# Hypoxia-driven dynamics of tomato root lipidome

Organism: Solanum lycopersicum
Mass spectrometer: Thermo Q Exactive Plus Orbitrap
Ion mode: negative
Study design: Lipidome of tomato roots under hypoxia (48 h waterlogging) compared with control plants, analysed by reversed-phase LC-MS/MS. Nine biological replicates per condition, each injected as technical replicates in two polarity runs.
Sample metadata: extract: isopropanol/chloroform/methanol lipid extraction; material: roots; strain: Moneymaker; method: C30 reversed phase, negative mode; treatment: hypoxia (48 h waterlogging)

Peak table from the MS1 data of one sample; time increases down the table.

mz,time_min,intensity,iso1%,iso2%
113.024,18.33,1.0e5,-,-
118.923,18.36,3.4e5,-,-
813.574,18.36,2.0e5,35,-
768.588,18.36,9.6e4,23,-
113.023,18.39,2.2e5,-,-
113.925,18.43,3.1e5,-,-
112.980,18.45,2.0e5,-,-
160.934,18.45,6.0e4,-,-
149.936,18.47,3.5e5,-,-
113.925,18.49,2.9e5,-,-
158.990,18.49,1.0e5,-,-
113.023,18.52,2.3e5,-,-
100.924,18.54,1.8e5,-,-
160.892,18.54,7.0e4,-,-
162.892,18.58,1.3e5,-,-
872.639,18.59,3.0e5,46,18
112.980,18.59,2.1e5,-,-
187.888,18.59,7.5e4,-,-
852.608,18.59,6.5e4,-,-
856.652,18.63,8.1e4,54,-
117.918,18.63,1.7e5,-,-
134.893,18.64,2.6e5,-,-
851.604,18.64,9.8e4,-,-
158.990,18.65,1.1e5,-,-
118.925,18.68,2.3e5,-,-
113.925,18.69,3.0e5,-,-
112.981,18.69,2.1e5,-,-
117.018,18.70,7.6e4,-,-
113.024,18.73,1.9e5,-,-
212.849,18.73,6.4e4,-,-
134.893,18.74,3.9e5,-,-
112.980,18.74,2.0e5,-,-
112.946,18.74,1.9e5,-,-
100.925,18.74,1.8e5,-,-
259.901,18.74,1.0e5,-,-
336.856,18.74,9.2e4,-,-
826.597,18.74,6.2e4,-,-
112.981,18.75,1.8e5,-,-
334.855,18.75,6.3e4,-,-
113.022,18.76,1.8e5,-,-
112.944,18.76,1.4e5,-,-
784.586,18.78,1.9e5,55,18
118.923,18.79,3.0e5,-,-
113.024,18.79,2.2e5,-,-
112.989,18.79,8.4e4,-,-
998.722,18.79,7.6e4,81,-
134.893,18.83,3.3e5,-,-
112.980,18.85,2.0e5,-,-
112.980,18.87,1.9e5,-,-
197.962,18.87,1.0e5,-,-
544.482,18.87,9.6e4,24,-
158.990,18.88,9.6e4,-,-
134.894,18.91,2.1e5,-,-
294.950,18.91,7.0e4,-,-
112.980,18.94,1.8e5,-,-
206.883,18.99,6.1e4,-,-
333.856,18.99,6.0e4,-,-
222.878,19.00,3.7e5,-,-
142.928,19.00,3.1e5,-,-
113.925,19.00,2.9e5,-,-
133.922,19.00,2.5e5,-,-
219.878,19.00,2.3e5,-,-
117.918,19.00,2.0e5,-,-
218.877,19.00,1.4e5,-,-
159.893,19.00,8.8e4,-,-
188.887,19.00,7.8e4,-,-
100.945,19.00,6.0e4,-,-
290.866,19.00,5.7e4,-,-
118.923,19.02,3.1e5,-,-
103.039,19.03,1.2e5,-,-
112.946,19.05,1.8e5,-,-
113.024,19.05,1.2e5,-,-
158.990,19.05,1.1e5,-,-
112.980,19.05,1.9e5,-,-
861.642,19.05,7.7e4,37,-
113.925,19.06,3.1e5,-,-
860.639,19.08,1.4e5,-,-
112.980,19.10,1.9e5,-,-
826.588,19.10,9.0e4,63,-
113.023,19.12,2.1e5,-,-
780.598,19.12,1.9e5,52,17
712.610,19.12,1.1e5,46,-
113.925,19.16,2.6e5,-,-
102.930,19.22,5.6e4,-,-
960.707,19.23,8.0e4,55,-
797.580,19.24,3.0e5,-,-
131.914,19.24,1.6e5,-,-
100.925,19.27,1.9e5,-,-
798.582,19.27,1.1e5,-,-
158.990,19.27,8.8e4,-,-
699.590,19.27,8.3e4,47,-
657.472,19.27,7.6e4,-,-
100.945,19.27,5.7e4,-,-
134.893,19.28,3.7e5,-,-
160.917,19.28,1.7e5,-,-
112.946,19.28,1.5e5,-,-
782.525,19.28,5.4e4,51,-
113.925,19.30,3.2e5,-,-
842.671,19.30,6.1e4,-,-
117.918,19.33,2.0e5,-,-
